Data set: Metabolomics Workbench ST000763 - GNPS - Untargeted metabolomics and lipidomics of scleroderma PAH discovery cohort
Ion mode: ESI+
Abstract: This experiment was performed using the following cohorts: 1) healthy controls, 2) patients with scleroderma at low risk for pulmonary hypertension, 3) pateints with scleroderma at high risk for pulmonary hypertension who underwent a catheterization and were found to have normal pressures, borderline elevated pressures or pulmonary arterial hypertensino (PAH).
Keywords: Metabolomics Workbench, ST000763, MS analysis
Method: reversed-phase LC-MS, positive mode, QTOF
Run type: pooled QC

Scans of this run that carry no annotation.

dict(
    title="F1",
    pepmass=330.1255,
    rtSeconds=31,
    mz_array=np.array([330.126, 182.063, 295.228, 277.217, 149.071, 149.023, 313.140, 91.055, 150.090, 297.144, 120.080, 313.233, 151.099, 136.077, 296.144, 205.084, 166.033, 285.091, 239.074, 254.109, 233.227, 93.073]),
    intensity_array=np.array([100, 25, 19, 11, 10, 10, 8, 8, 7, 7, 5, 5, 5, 4, 3, 3, 2, 2, 2, 2, 1, 1])
)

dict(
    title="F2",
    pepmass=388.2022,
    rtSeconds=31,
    mz_array=np.array([105.071, 106.074, 121.065, 122.070, 370.173, 282.105, 129.054, 328.089, 267.121, 147.066, 77.039, 93.070, 281.106, 268.129, 268.116, 69.038, 119.049, 79.055, 103.058, 265.112]),
    intensity_array=np.array([100, 54, 11, 8, 8, 5, 4, 4, 4, 3, 3, 3, 2, 2, 2, 2, 2, 2, 2, 2])
)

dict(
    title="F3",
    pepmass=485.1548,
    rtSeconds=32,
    mz_array=np.array([485.151, 425.123, 450.347, 185.014, 283.172, 124.990, 275.067, 468.358, 365.087, 284.171, 99.102, 431.322, 99.090, 424.983, 263.070]),
    intensity_array=np.array([100, 20, 11, 10, 8, 8, 4, 4, 4, 3, 3, 3, 2, 1, 1])
)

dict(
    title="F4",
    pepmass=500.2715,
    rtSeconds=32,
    mz_array=np.array([447.345, 465.349, 483.354, 429.333, 387.178, 233.174, 483.247, 440.102, 105.071, 271.243, 277.218, 295.222, 291.219, 483.377, 86.098, 411.296, 114.089, 411.331, 249.185, 279.227, 331.261, 309.195]),
    intensity_array=np.array([100, 82, 79, 53, 38, 25, 22, 21, 21, 19, 17, 16, 13, 12, 12, 11, 11, 11, 9, 9, 8, 8])
)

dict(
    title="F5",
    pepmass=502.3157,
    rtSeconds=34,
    mz_array=np.array([88.113, 415.212, 119.086, 135.081, 281.139]),
    intensity_array=np.array([100, 41, 22, 5, 4])
)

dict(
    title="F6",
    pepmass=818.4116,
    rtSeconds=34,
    mz_array=np.array([415.212, 432.238, 387.181, 818.409, 404.207, 119.086, 281.139, 135.080]),
    intensity_array=np.array([100, 49, 28, 25, 15, 11, 6, 3])
)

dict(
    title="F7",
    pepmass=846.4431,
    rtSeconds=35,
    mz_array=np.array([415.210, 432.237, 846.438, 281.138, 119.086, 135.080, 397.201, 295.117]),
    intensity_array=np.array([100, 51, 17, 15, 15, 7, 5, 5])
)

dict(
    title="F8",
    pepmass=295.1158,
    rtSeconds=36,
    mz_array=np.array([133.065, 277.216, 149.025, 249.221, 277.106, 97.029, 105.068, 277.144, 151.081, 162.109, 241.197, 229.080, 193.129, 107.087, 145.054]),
    intensity_array=np.array([100, 38, 11, 8, 7, 6, 5, 5, 4, 3, 3, 3, 2, 2, 2])
)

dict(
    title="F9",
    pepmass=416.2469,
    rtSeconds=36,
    mz_array=np.array([119.086, 120.089, 135.081, 136.085, 282.143, 91.055, 398.206, 107.086, 117.071, 133.065]),
    intensity_array=np.array([100, 63, 9, 5, 3, 3, 2, 2, 2, 2])
)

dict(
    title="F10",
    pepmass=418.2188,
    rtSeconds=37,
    mz_array=np.array([418.220, 120.089, 119.086, 121.092, 135.081, 136.083, 401.219, 137.086, 267.126, 383.213, 105.067, 400.213, 91.056, 92.056, 107.088, 122.096, 281.138, 236.161, 69.035, 117.067, 133.064, 298.140]),
    intensity_array=np.array([100, 38, 34, 12, 5, 3, 3, 2, 2, 2, 2, 2, 1, 1, 1, 1, 1, 1, 1, 1, 1, 1])
)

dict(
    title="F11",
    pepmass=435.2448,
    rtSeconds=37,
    mz_array=np.array([418.221, 119.086, 120.089, 435.244, 135.081, 136.084, 229.004, 121.093, 417.216, 284.147, 283.144, 137.087, 107.088, 282.143, 183.042, 379.110]),
    intensity_array=np.array([100, 27, 23, 23, 10, 9, 7, 7, 6, 4, 4, 3, 3, 3, 3, 2])
)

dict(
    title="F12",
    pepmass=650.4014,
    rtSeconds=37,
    mz_array=np.array([235.181, 650.404, 236.184, 219.175, 415.209, 86.098, 119.086, 437.187, 236.137]),
    intensity_array=np.array([100, 78, 57, 42, 8, 4, 3, 3, 2])
)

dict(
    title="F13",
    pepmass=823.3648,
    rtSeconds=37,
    mz_array=np.array([437.194, 823.372, 409.162]),
    intensity_array=np.array([100, 33, 14])
)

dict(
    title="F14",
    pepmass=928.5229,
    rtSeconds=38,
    mz_array=np.array([514.317, 514.182, 513.179, 868.364, 415.211, 453.162, 454.166]),
    intensity_array=np.array([100, 49, 46, 15, 3, 3, 3])
)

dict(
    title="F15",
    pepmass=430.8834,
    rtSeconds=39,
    mz_array=np.array([297.133, 133.066, 415.213, 279.125, 119.086, 395.298, 414.202, 413.197, 430.888, 281.132, 135.080, 396.190, 413.303, 414.176, 269.190, 151.076, 107.087, 229.152, 129.050, 98.985, 280.132, 208.953]),
    intensity_array=np.array([100, 89, 50, 27, 22, 20, 19, 17, 12, 11, 10, 8, 7, 6, 6, 4, 4, 4, 4, 4, 3, 3])
)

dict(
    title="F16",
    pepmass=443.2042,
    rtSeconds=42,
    mz_array=np.array([443.205, 119.086, 426.312, 426.219, 425.334, 408.310, 133.062, 382.982, 91.056, 135.082, 149.095, 59.062]),
    intensity_array=np.array([100, 68, 11, 3, 3, 3, 3, 3, 3, 2, 2, 1])
)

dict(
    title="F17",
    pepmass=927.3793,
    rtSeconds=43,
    mz_array=np.array([513.179, 927.378, 867.360, 453.157]),
    intensity_array=np.array([100, 49, 36, 15])
)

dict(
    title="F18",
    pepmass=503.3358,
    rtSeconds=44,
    mz_array=np.array([88.114, 416.216, 88.077, 89.116, 119.086, 415.211, 89.080, 120.089, 443.202, 282.144, 437.191, 135.082, 281.134, 136.083]),
    intensity_array=np.array([100, 69, 59, 27, 26, 14, 12, 11, 5, 4, 4, 4, 3, 3])
)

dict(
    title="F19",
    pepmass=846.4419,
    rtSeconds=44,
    mz_array=np.array([415.211, 432.237, 846.440, 119.086, 281.139, 135.080, 397.202, 295.118]),
    intensity_array=np.array([100, 28, 12, 11, 9, 4, 3, 2])
)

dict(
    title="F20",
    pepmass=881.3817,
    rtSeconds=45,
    mz_array=np.array([467.183, 881.385, 453.168, 437.190, 466.189]),
    intensity_array=np.array([100, 29, 28, 2, 2])
)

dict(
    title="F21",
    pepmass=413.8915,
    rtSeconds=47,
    mz_array=np.array([397.201, 119.086, 263.129, 135.080, 133.064, 369.188, 207.101, 313.117, 279.124, 199.114, 247.134, 280.126, 107.088, 129.053, 261.108, 159.118]),
    intensity_array=np.array([100, 53, 31, 12, 11, 6, 6, 5, 4, 4, 4, 4, 3, 3, 3, 2])
)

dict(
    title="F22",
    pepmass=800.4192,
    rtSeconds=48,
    mz_array=np.array([415.211, 369.182, 386.209, 800.410, 432.239, 313.120, 119.087, 281.139, 135.081, 397.200]),
    intensity_array=np.array([100, 61, 29, 29, 26, 15, 11, 5, 4, 2])
)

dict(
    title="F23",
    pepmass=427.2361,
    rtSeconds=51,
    mz_array=np.array([427.234, 59.063, 284.176, 119.087, 100.112, 410.308, 131.080, 410.342, 101.111, 410.275, 410.326, 159.080, 144.056, 117.072, 88.115, 221.148]),
    intensity_array=np.array([100, 30, 12, 8, 5, 4, 3, 3, 3, 2, 2, 2, 2, 1, 1, 1])
)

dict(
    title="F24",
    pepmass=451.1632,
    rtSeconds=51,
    mz_array=np.array([451.163, 395.103, 331.130, 433.886, 433.150, 387.195, 377.089, 175.015, 165.030, 434.173, 231.077, 275.065, 339.036, 323.919, 321.031, 369.179, 119.083, 208.959, 98.987, 410.162, 321.928, 181.023]),
    intensity_array=np.array([100, 24, 20, 12, 12, 10, 8, 8, 3, 3, 3, 3, 3, 2, 2, 2, 1, 1, 1, 1, 1, 1])
)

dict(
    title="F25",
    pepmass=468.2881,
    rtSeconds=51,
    mz_array=np.array([468.287, 451.163, 100.114, 395.101, 184.074, 331.132, 451.354, 377.086, 83.087, 433.163, 433.320, 387.191, 427.156, 432.352, 283.178, 415.323, 387.339, 239.149, 339.041, 227.048, 427.133, 175.017]),
    intensity_array=np.array([100, 28, 25, 11, 9, 6, 5, 3, 3, 3, 3, 2, 2, 2, 2, 1, 1, 1, 1, 1, 1, 1])
)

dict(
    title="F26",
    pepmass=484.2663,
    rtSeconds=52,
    mz_array=np.array([100.113, 88.114, 251.129, 88.077, 133.064, 431.351, 449.361, 467.375, 413.339, 403.355, 397.198, 389.343, 83.086, 385.200, 119.088, 403.335, 55.059, 387.316, 395.321]),
    intensity_array=np.array([100, 63, 31, 26, 25, 22, 20, 18, 13, 9, 8, 8, 7, 7, 4, 3, 3, 3, 3])
)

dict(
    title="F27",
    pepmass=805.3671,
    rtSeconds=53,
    mz_array=np.array([437.191, 805.369, 391.190, 421.214, 407.180, 435.171]),
    intensity_array=np.array([100, 30, 25, 7, 4, 2])
)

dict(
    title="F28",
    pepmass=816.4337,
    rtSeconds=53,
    mz_array=np.array([415.211, 251.129, 385.202, 816.430, 432.238, 402.228, 133.064, 119.086, 281.133, 420.182, 367.186, 135.081, 281.148, 339.194, 474.286, 235.137]),
    intensity_array=np.array([100, 51, 40, 38, 35, 30, 13, 11, 8, 4, 3, 3, 3, 3, 2, 2])
)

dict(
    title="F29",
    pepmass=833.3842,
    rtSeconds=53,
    mz_array=np.array([419.182, 833.387, 437.194, 435.163, 773.388]),
    intensity_array=np.array([100, 25, 23, 5, 2])
)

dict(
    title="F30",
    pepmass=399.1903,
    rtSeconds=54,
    mz_array=np.array([343.133, 287.068, 119.086, 338.972, 256.965, 227.047, 175.013, 279.125, 83.049, 283.116, 235.157, 299.157, 265.133, 133.067, 120.088, 175.057, 199.073, 100.112, 321.206, 381.310]),
    intensity_array=np.array([100, 24, 16, 15, 12, 8, 6, 5, 4, 4, 4, 4, 4, 3, 3, 3, 3, 2, 2, 2])
)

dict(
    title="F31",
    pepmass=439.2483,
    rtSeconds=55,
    mz_array=np.array([119.085, 439.248, 261.111, 133.066, 421.326, 421.352, 111.046, 340.192, 304.125, 319.152, 422.322, 263.128, 305.122, 339.018, 422.337, 151.082, 305.173, 223.166, 117.067, 91.056]),
    intensity_array=np.array([100, 89, 65, 26, 16, 15, 11, 9, 7, 7, 7, 7, 4, 4, 3, 3, 3, 3, 3, 3])
)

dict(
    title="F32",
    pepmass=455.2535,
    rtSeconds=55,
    mz_array=np.array([455.254, 59.063, 438.235, 119.086, 120.088, 395.201, 438.329, 395.232, 402.308, 252.204, 263.131, 335.200, 100.120]),
    intensity_array=np.array([100, 20, 7, 4, 2, 1, 1, 1, 1, 1, 1, 1, 1])
)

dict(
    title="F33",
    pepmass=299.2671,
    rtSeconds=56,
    mz_array=np.array([281.248, 187.000, 239.131, 130.939, 245.223, 263.234, 243.063, 95.087, 235.240, 83.087, 253.254, 207.176, 109.102, 240.141, 69.071, 151.152, 97.102, 57.073, 111.121, 121.102, 165.125, 99.081]),
    intensity_array=np.array([100, 17, 16, 11, 10, 10, 10, 7, 6, 6, 5, 5, 5, 5, 4, 4, 4, 4, 4, 4, 3, 3])
)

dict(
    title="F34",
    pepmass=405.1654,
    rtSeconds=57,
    mz_array=np.array([405.165, 349.097, 388.190, 293.033, 175.015, 133.063, 337.175, 187.112, 388.217, 388.176, 135.065, 361.233, 231.078, 134.070, 106.074, 83.049, 345.223, 253.120, 388.919, 322.214, 370.230, 105.070]),
    intensity_array=np.array([100, 53, 12, 11, 10, 8, 6, 5, 5, 5, 4, 3, 3, 3, 3, 2, 2, 2, 2, 2, 2, 2])
)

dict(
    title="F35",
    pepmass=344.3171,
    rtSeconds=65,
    mz_array=np.array([327.078, 344.315, 327.011, 98.986, 174.993, 157.099, 309.232, 215.025, 250.999, 326.247, 327.204, 309.213, 251.047, 159.114, 142.077, 233.036, 242.986, 309.277, 152.059, 171.075, 327.261, 119.086]),
    intensity_array=np.array([100, 26, 24, 15, 14, 11, 9, 8, 7, 7, 6, 5, 5, 5, 5, 5, 3, 3, 2, 2, 2, 2])
)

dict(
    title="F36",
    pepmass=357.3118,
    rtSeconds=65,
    mz_array=np.array([340.179, 59.063, 284.113, 357.314, 227.051, 228.049, 283.113, 88.114, 119.083, 133.065, 89.113, 129.063, 147.079, 340.228, 183.118, 157.104, 100.114, 129.073, 189.136, 101.113, 340.258, 130.883]),
    intensity_array=np.array([100, 83, 77, 62, 33, 32, 24, 22, 18, 17, 13, 10, 8, 8, 8, 7, 7, 6, 6, 6, 5, 5])
)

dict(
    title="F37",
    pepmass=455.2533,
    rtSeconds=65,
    mz_array=np.array([455.254, 59.063, 119.086, 395.171, 397.192, 395.131]),
    intensity_array=np.array([100, 44, 2, 1, 1, 1])
)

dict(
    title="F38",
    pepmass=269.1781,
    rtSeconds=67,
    mz_array=np.array([98.984, 100.989, 269.177, 213.116, 157.052, 156.052, 252.202, 212.117, 82.980, 155.049, 109.107, 251.206, 191.173, 95.086, 168.077, 57.073, 210.165, 210.084, 123.118, 99.990, 143.155, 80.972]),
    intensity_array=np.array([100, 84, 80, 38, 25, 12, 10, 9, 6, 6, 6, 4, 4, 4, 4, 4, 4, 4, 3, 3, 3, 3])
)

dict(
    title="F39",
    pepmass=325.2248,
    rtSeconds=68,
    mz_array=np.array([325.225, 59.063, 280.161, 283.177, 208.167, 98.097, 98.984, 149.022, 180.175, 279.160, 206.092, 150.026, 265.147, 123.075, 223.110, 308.253, 175.156, 181.049, 228.192, 265.166, 307.274, 238.151]),
    intensity_array=np.array([100, 86, 14, 7, 7, 6, 6, 5, 4, 4, 4, 4, 4, 4, 3, 3, 3, 3, 2, 2, 2, 2])
)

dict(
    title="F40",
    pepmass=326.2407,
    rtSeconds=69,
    mz_array=np.array([267.173, 98.986, 326.236, 133.064, 211.105, 59.063, 179.107, 281.165, 309.225, 309.245, 60.067, 155.046, 88.115, 235.170, 225.014, 225.099, 100.112, 309.166, 171.111, 157.096, 267.125, 105.075]),
    intensity_array=np.array([100, 86, 53, 43, 41, 37, 33, 19, 15, 14, 13, 12, 11, 10, 10, 10, 9, 9, 9, 8, 8, 8])
)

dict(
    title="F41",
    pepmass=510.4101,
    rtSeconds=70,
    mz_array=np.array([475.378, 493.389, 457.367, 439.356, 429.372, 327.207, 345.228, 177.119, 397.201, 415.350, 451.180, 291.228, 100.117, 493.210, 450.155, 359.296, 340.253, 333.280, 114.094, 283.174, 447.344, 379.291]),
    intensity_array=np.array([100, 56, 32, 30, 17, 16, 13, 13, 13, 11, 11, 11, 11, 9, 7, 6, 6, 6, 6, 5, 5, 5])
)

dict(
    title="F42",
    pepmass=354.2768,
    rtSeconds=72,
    mz_array=np.array([88.113, 354.278, 337.276, 88.077, 267.167, 319.261, 98.983, 187.110, 252.162]),
    intensity_array=np.array([100, 44, 7, 6, 3, 2, 2, 2, 2])
)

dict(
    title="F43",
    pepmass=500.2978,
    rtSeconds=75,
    mz_array=np.array([455.242, 457.231, 119.088, 415.208, 337.275, 100.115, 483.378, 441.301, 397.198, 133.065, 465.390, 455.271, 439.217, 377.256, 327.200, 305.180, 195.000, 102.128, 279.124, 59.062, 465.360, 439.236]),
    intensity_array=np.array([100, 73, 54, 26, 26, 19, 14, 13, 12, 10, 10, 10, 7, 6, 6, 5, 4, 4, 4, 4, 3, 3])
)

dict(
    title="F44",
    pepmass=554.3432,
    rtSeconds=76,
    mz_array=np.array([554.348, 413.267, 455.244, 519.403, 542.320, 100.113, 537.411, 119.088, 501.402, 496.334, 483.242, 507.252, 483.386, 465.366, 371.231, 494.326, 537.389, 389.339, 263.127, 405.371, 481.161, 177.107]),
    intensity_array=np.array([100, 43, 14, 13, 12, 11, 10, 6, 5, 4, 4, 3, 3, 3, 2, 2, 2, 2, 2, 2, 2, 1])
)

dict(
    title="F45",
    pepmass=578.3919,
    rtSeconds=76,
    mz_array=np.array([520.339, 184.073, 578.392, 502.329, 104.108]),
    intensity_array=np.array([100, 13, 13, 7, 2])
)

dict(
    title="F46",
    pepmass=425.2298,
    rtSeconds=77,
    mz_array=np.array([133.066, 291.157, 85.029, 425.226, 177.133, 135.080, 233.115, 141.090, 390.311, 365.141, 231.099, 86.033, 159.112, 99.046, 249.114, 246.233, 129.092, 60.087, 151.076, 326.270, 326.288]),
    intensity_array=np.array([100, 58, 23, 16, 13, 12, 8, 7, 7, 7, 7, 7, 5, 4, 4, 4, 4, 3, 3, 3, 3])
)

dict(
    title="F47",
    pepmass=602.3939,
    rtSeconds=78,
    mz_array=np.array([544.339, 602.393, 184.073, 526.329, 104.107]),
    intensity_array=np.array([100, 13, 11, 6, 3])
)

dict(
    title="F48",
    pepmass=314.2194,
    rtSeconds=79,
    mz_array=np.array([119.085, 279.177, 249.164, 297.243, 91.057, 279.232, 149.024, 205.082, 191.112, 235.146, 261.160, 117.064, 169.159, 150.025, 100.114, 206.089, 161.093, 103.054]),
    intensity_array=np.array([100, 20, 11, 10, 9, 8, 6, 5, 4, 3, 3, 3, 3, 3, 3, 3, 3, 2])
)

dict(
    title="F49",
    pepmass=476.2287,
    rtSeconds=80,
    mz_array=np.array([431.177, 476.233, 419.092, 74.098, 435.114, 375.120, 435.138, 223.049, 319.051, 459.258, 435.086]),
    intensity_array=np.array([100, 42, 19, 8, 8, 8, 8, 6, 5, 5, 4])
)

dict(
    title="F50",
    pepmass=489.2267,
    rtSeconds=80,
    mz_array=np.array([489.229, 59.063, 472.285, 119.084, 133.064, 249.116, 59.079, 472.262, 134.070, 416.201, 392.348, 250.111, 426.239, 249.098, 134.064, 416.227, 415.202]),
    intensity_array=np.array([100, 25, 8, 6, 4, 4, 3, 3, 3, 2, 1, 1, 1, 1, 1, 1, 1])
)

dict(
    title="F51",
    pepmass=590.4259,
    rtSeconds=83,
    mz_array=np.array([590.426, 573.396, 291.232, 133.087, 447.260, 531.249, 247.207, 177.110, 335.263, 89.059, 531.225, 221.143, 121.064, 493.421, 485.361, 359.190, 530.319, 265.158, 555.421, 235.129, 165.090, 100.115]),
    intensity_array=np.array([100, 26, 6, 4, 4, 4, 3, 3, 2, 1, 1, 1, 1, 1, 1, 1, 1, 1, 1, 1, 1, 1])
)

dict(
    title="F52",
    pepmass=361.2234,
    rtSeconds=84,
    mz_array=np.array([185.080, 259.154, 129.018, 361.227, 240.987, 111.010, 139.001, 301.195, 301.045, 278.188, 163.078, 157.016, 98.975, 287.144, 343.259, 344.148, 133.066, 57.075, 301.236, 68.998, 105.037]),
    intensity_array=np.array([100, 76, 68, 44, 17, 16, 12, 10, 9, 8, 8, 6, 5, 5, 4, 3, 3, 2, 2, 2, 2])
)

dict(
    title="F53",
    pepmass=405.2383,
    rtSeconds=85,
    mz_array=np.array([405.240, 331.165, 129.018, 185.079, 187.084, 363.228, 186.084, 139.002, 261.159, 131.022, 130.020, 140.004, 275.103, 260.159, 157.013, 141.007, 159.020, 219.039, 218.038, 259.155, 111.006, 274.101]),
    intensity_array=np.array([100, 56, 40, 34, 30, 30, 29, 27, 24, 21, 21, 19, 19, 18, 18, 16, 15, 14, 12, 12, 11, 11])
)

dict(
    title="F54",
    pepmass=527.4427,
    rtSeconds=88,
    mz_array=np.array([527.440, 59.063, 386.272, 468.291, 425.199, 509.297, 184.071, 425.222, 439.196, 423.256, 105.107, 163.109, 104.107, 100.111, 219.165, 219.182, 491.319, 468.264, 425.144, 419.199, 510.388, 113.099]),
    intensity_array=np.array([100, 27, 3, 2, 2, 2, 2, 2, 1, 1, 1, 1, 1, 1, 1, 1, 1, 1, 1, 1, 1, 1])
)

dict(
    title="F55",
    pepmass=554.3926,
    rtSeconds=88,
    mz_array=np.array([496.339, 184.072, 554.392, 478.328]),
    intensity_array=np.array([100, 31, 15, 5])
)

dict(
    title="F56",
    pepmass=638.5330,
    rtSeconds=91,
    mz_array=np.array([638.531, 534.287, 100.112, 496.340, 578.383, 300.289, 184.072, 580.354, 578.330, 521.424, 425.208, 539.427, 478.272, 478.325, 83.087, 478.253, 371.232, 236.131, 219.173, 603.464, 236.147, 296.052]),
    intensity_array=np.array([100, 21, 15, 9, 7, 5, 5, 4, 3, 3, 2, 2, 2, 2, 2, 1, 1, 1, 1, 1, 1, 1])
)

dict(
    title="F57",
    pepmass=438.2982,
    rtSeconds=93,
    mz_array=np.array([438.301, 100.113, 421.346, 239.145, 83.087, 403.328, 421.271, 133.090, 189.131, 375.323, 385.317, 277.201, 339.187, 361.313, 385.297, 105.072, 317.178, 281.244, 421.319, 385.341, 88.114, 189.117]),
    intensity_array=np.array([100, 54, 14, 10, 9, 8, 6, 5, 5, 5, 4, 4, 4, 4, 4, 3, 2, 2, 2, 2, 2, 1])
)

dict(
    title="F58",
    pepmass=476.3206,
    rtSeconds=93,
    mz_array=np.array([431.210, 459.280, 74.098, 459.171, 225.041, 433.224, 423.331, 441.256, 433.243, 351.200, 133.086, 213.105]),
    intensity_array=np.array([100, 24, 24, 17, 14, 11, 7, 6, 5, 5, 4, 4])
)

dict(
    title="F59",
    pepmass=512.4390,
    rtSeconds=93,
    mz_array=np.array([327.202, 133.086, 495.391, 177.111, 89.061, 283.175, 221.138, 239.150]),
    intensity_array=np.array([100, 27, 25, 13, 13, 4, 4, 3])
)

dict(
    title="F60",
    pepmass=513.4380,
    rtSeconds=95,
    mz_array=np.array([328.204, 327.202, 496.393, 133.087, 89.061, 177.112, 134.090, 178.116, 284.176, 239.148, 409.159, 283.177, 221.142, 90.064, 240.151, 222.143, 460.383, 511.779, 478.392]),
    intensity_array=np.array([100, 85, 42, 40, 22, 17, 12, 6, 6, 4, 4, 4, 4, 3, 3, 3, 3, 3, 2])
)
